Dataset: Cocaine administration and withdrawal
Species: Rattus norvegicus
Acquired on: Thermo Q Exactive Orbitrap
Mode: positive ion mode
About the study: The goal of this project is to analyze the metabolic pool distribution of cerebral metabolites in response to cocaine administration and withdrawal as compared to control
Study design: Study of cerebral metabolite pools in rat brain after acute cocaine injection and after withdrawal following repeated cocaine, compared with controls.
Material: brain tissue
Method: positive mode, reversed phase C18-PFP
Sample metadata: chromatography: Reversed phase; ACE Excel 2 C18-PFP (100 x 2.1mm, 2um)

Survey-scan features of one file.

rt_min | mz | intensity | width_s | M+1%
4.51 | 536.1 | 3.1e4 | 3 | -
4.51 | 533.8 | 2.9e4 | 3 | -
4.52 | 561.9 | 6.1e4 | 4 | 43
4.52 | 206.9 | 3.6e4 | 8 | -
4.52 | 331.0 | 3.9e4 | 4 | -
4.52 | 544.8 | 3.6e4 | 2 | 25
4.52 | 314.1 | 3.3e4 | 3 | -
4.52 | 788.8 | 3.1e4 | 3 | -
4.52 | 557.8 | 3.1e4 | 2 | -
4.53 | 573.1 | 8.1e4 | 2 | 58
4.53 | 890.0 | 7.4e4 | 2 | -
4.53 | 564.7 | 5.5e4 | 2 | -
4.53 | 239.1 | 4.4e4 | 5 | -
4.53 | 255.2 | 3.7e4 | 5 | -
4.53 | 758.5 | 3.3e4 | 3 | -
4.53 | 555.9 | 3.1e4 | 4 | 36
4.53 | 332.1 | 2.8e4 | 4 | -
4.54 | 192.2 | 1.1e5 | 2 | -
4.54 | 889.4 | 4.6e4 | 3 | 56
4.54 | 566.9 | 4.0e4 | 2 | -
4.54 | 261.2 | 3.7e4 | 5 | -
4.54 | 579.9 | 3.6e4 | 4 | 35
4.54 | 575.5 | 3.3e4 | 3 | -
4.54 | 772.7 | 3.0e4 | 2 | -
4.55 | 968.5 | 6.9e4 | 3 | -
4.55 | 827.6 | 6.1e4 | 1 | -
4.55 | 584.1 | 5.4e4 | 2 | 34
4.55 | 956.8 | 4.2e4 | 5 | -
4.55 | 907.9 | 3.1e4 | 5 | 66
4.55 | 911.1 | 2.9e4 | 4 | -
4.55 | 895.1 | 5.2e4 | 3 | -
4.55 | 902.1 | 3.9e4 | 4 | -
4.55 | 596.5 | 3.3e4 | 2 | -
4.56 | 408.4 | 1.2e5 | 2 | 25
4.56 | 606.1 | 3.4e4 | 2 | -
4.57 | 174.2 | 5.0e4 | 4 | -
4.57 | 907.2 | 4.9e4 | 1 | -
4.57 | 597.3 | 3.5e4 | 2 | -
4.57 | 802.1 | 3.4e4 | 2 | -
4.57 | 489.1 | 3.1e4 | 3 | -
4.58 | 617.1 | 6.7e4 | 2 | 26
4.58 | 898.4 | 5.6e4 | 2 | -
4.58 | 627.8 | 5.2e4 | 2 | -
4.58 | 94.3 | 3.7e4 | 5 | -
4.58 | 316.3 | 3.5e4 | 2 | -
4.59 | 919.8 | 5.5e4 | 3 | -
4.60 | 937.3 | 1.2e5 | 2 | -
4.60 | 223.1 | 9.3e4 | 2 | -
4.60 | 195.0 | 4.8e4 | 5 | -
4.61 | 515.3 | 4.0e4 | 1 | -
4.61 | 639.4 | 3.9e4 | 3 | 29
4.61 | 222.3 | 3.9e4 | 6 | -
4.61 | 521.9 | 3.1e4 | 2 | -
4.64 | 183.1 | 2.8e4 | 7 | -
4.64 | 550.5 | 3.2e4 | 3 | 54
4.65 | 164.3 | 4.5e4 | 2 | -
4.65 | 554.0 | 3.3e4 | 3 | -
4.66 | 568.6 | 4.1e4 | 2 | 30
4.66 | 563.1 | 2.9e4 | 3 | -
4.67 | 175.1 | 3.9e4 | 6 | -
4.67 | 988.7 | 3.4e4 | 1 | -
4.67 | 582.0 | 4.3e4 | 3 | -
4.67 | 204.7 | 3.6e4 | 4 | -
4.68 | 603.9 | 4.1e4 | 3 | -
4.68 | 594.1 | 4.1e4 | 3 | -
4.68 | 577.4 | 3.9e4 | 3 | -
4.68 | 591.1 | 3.8e4 | 2 | -
4.68 | 595.0 | 3.0e4 | 2 | -
4.68 | 901.7 | 3.0e4 | 5 | -
4.68 | 936.2 | 3.0e4 | 5 | -
4.68 | 587.3 | 2.9e4 | 2 | -
4.69 | 172.9 | 6.3e4 | 9 | -
4.69 | 603.2 | 4.4e4 | 2 | -
4.69 | 604.9 | 3.2e4 | 3 | -
4.69 | 608.4 | 3.1e4 | 5 | -
4.69 | 242.4 | 2.9e4 | 2 | -
4.70 | 194.6 | 4.4e4 | 8 | -
4.70 | 495.6 | 4.2e4 | 1 | 30
4.70 | 596.0 | 3.3e4 | 4 | -
4.70 | 971.5 | 9.8e4 | 3 | -
4.70 | 620.8 | 9.4e4 | 2 | -
4.70 | 611.9 | 7.3e4 | 2 | -
4.70 | 188.1 | 3.6e4 | 3 | -
4.70 | 613.7 | 3.2e4 | 2 | 56
4.70 | 622.6 | 3.1e4 | 2 | 58
4.72 | 629.5 | 5.4e4 | 2 | 43
4.72 | 616.3 | 3.4e4 | 2 | -
4.72 | 945.4 | 1.0e5 | 3 | -
4.72 | 204.1 | 4.1e4 | 3 | -
4.72 | 992.9 | 3.7e4 | 4 | -
4.73 | 395.1 | 3.7e4 | 4 | -
4.73 | 401.5 | 3.7e4 | 3 | -
4.73 | 379.2 | 3.3e4 | 2 | 20
4.73 | 179.2 | 2.9e4 | 6 | -
4.74 | 557.5 | 3.3e4 | 2 | -
4.75 | 936.0 | 9.0e4 | 3 | -
4.75 | 968.4 | 5.8e4 | 2 | -
4.75 | 971.0 | 4.8e4 | 2 | -
4.75 | 998.7 | 2.8e4 | 3 | -
4.76 | 195.2 | 8.7e4 | 6 | -
4.76 | 963.1 | 8.6e4 | 2 | -
4.76 | 990.7 | 6.9e4 | 3 | -
4.76 | 979.4 | 5.0e4 | 3 | -
4.76 | 228.2 | 4.3e4 | 3 | -
4.76 | 244.1 | 4.6e4 | 2 | -
4.76 | 870.7 | 3.9e4 | 3 | -
4.77 | 821.8 | 9.6e4 | 4 | -
4.77 | 881.7 | 6.1e4 | 4 | -
4.77 | 923.4 | 4.0e4 | 2 | -
4.78 | 212.7 | 3.9e4 | 7 | -
4.78 | 205.3 | 3.1e4 | 2 | -
4.79 | 899.1 | 4.9e4 | 4 | -
4.81 | 965.0 | 8.7e4 | 4 | -
4.81 | 967.9 | 7.9e4 | 2 | -
4.82 | 996.9 | 1.2e5 | 4 | 63
4.82 | 959.2 | 1.0e5 | 2 | -
4.82 | 942.8 | 9.1e4 | 3 | -
4.82 | 908.2 | 8.2e4 | 3 | -
4.82 | 855.7 | 8.0e4 | 3 | -
4.82 | 901.6 | 7.9e4 | 3 | -
4.82 | 917.2 | 7.5e4 | 3 | -
4.82 | 961.1 | 7.4e4 | 2 | -
4.82 | 982.9 | 7.3e4 | 3 | -
4.82 | 900.8 | 4.9e4 | 2 | -
4.82 | 872.8 | 4.6e4 | 3 | -
4.82 | 92.5 | 3.0e4 | 6 | -
4.83 | 978.8 | 1.3e5 | 1 | -
4.83 | 926.0 | 1.2e5 | 3 | -
4.83 | 934.1 | 1.1e5 | 2 | -
4.83 | 966.0 | 1.1e5 | 2 | 46
4.83 | 969.3 | 9.5e4 | 2 | 43
4.83 | 944.3 | 8.5e4 | 2 | -
4.83 | 956.2 | 7.0e4 | 3 | -
4.83 | 949.2 | 5.7e4 | 4 | -
4.83 | 823.5 | 5.7e4 | 4 | -
4.83 | 871.4 | 5.6e4 | 5 | -
4.83 | 888.2 | 5.1e4 | 3 | -
4.83 | 859.0 | 4.3e4 | 3 | -
4.83 | 885.1 | 2.9e4 | 6 | -
4.83 | 936.8 | 1.3e5 | 2 | -
4.83 | 971.2 | 1.1e5 | 4 | -
4.83 | 911.2 | 1.0e5 | 2 | 69
4.83 | 825.1 | 9.7e4 | 3 | -
4.83 | 919.3 | 8.6e4 | 2 | -
4.83 | 938.2 | 8.2e4 | 2 | -
4.83 | 894.4 | 8.2e4 | 3 | -
4.83 | 947.5 | 7.9e4 | 2 | -
4.83 | 875.2 | 7.5e4 | 3 | -
4.83 | 976.3 | 6.6e4 | 4 | -
4.83 | 907.6 | 6.2e4 | 2 | -
4.83 | 935.7 | 5.5e4 | 4 | -
4.83 | 219.1 | 3.2e4 | 3 | -
4.84 | 869.9 | 8.7e4 | 1 | -
4.84 | 960.1 | 8.5e4 | 5 | -
4.84 | 940.1 | 7.8e4 | 4 | -
4.84 | 983.8 | 7.6e4 | 2 | -
4.84 | 981.5 | 6.3e4 | 4 | -
4.84 | 931.9 | 5.8e4 | 5 | -
4.84 | 753.8 | 3.0e4 | 4 | -
4.85 | 927.2 | 6.9e4 | 2 | -
4.85 | 938.8 | 6.8e4 | 3 | -
4.85 | 928.2 | 6.7e4 | 3 | -
4.85 | 999.2 | 6.1e4 | 2 | -
4.85 | 889.2 | 5.7e4 | 2 | -
4.85 | 955.0 | 5.2e4 | 2 | -
4.85 | 781.2 | 4.0e4 | 3 | -
4.85 | 807.9 | 3.3e4 | 2 | -
4.86 | 95.3 | 1.2e5 | 8 | -
4.86 | 937.4 | 1.1e5 | 2 | -
4.86 | 827.3 | 7.4e4 | 4 | 62
4.86 | 942.9 | 7.3e4 | 1 | -
4.86 | 850.0 | 6.1e4 | 3 | -
4.86 | 873.5 | 5.6e4 | 5 | -
4.86 | 929.9 | 5.3e4 | 3 | -
4.86 | 916.0 | 4.9e4 | 3 | -
4.86 | 833.8 | 4.7e4 | 4 | -
4.86 | 939.4 | 8.8e4 | 4 | -
4.86 | 969.7 | 8.6e4 | 5 | -
4.86 | 881.8 | 7.6e4 | 4 | -
4.86 | 852.1 | 6.6e4 | 3 | -
4.86 | 831.2 | 6.0e4 | 2 | -
4.86 | 932.9 | 5.4e4 | 2 | -
4.86 | 856.4 | 4.3e4 | 2 | -
4.86 | 997.4 | 3.9e4 | 5 | -
4.86 | 911.8 | 3.7e4 | 3 | -
4.86 | 967.3 | 3.4e4 | 4 | -
4.87 | 945.0 | 5.9e4 | 3 | -
4.87 | 863.1 | 3.2e4 | 2 | -
4.88 | 860.7 | 1.1e5 | 3 | 66
4.88 | 907.0 | 7.3e4 | 3 | -
4.88 | 897.1 | 5.7e4 | 4 | -
4.88 | 825.6 | 3.6e4 | 1 | -
4.88 | 867.3 | 3.6e4 | 4 | -
4.88 | 773.6 | 3.5e4 | 3 | -
4.88 | 819.5 | 3.2e4 | 2 | -
4.89 | 926.0 | 5.7e4 | 3 | -
4.89 | 795.6 | 5.2e4 | 3 | -
4.89 | 278.8 | 3.5e4 | 3 | -
4.89 | 762.5 | 3.3e4 | 2 | -
4.89 | 183.1 | 3.1e4 | 18 | -
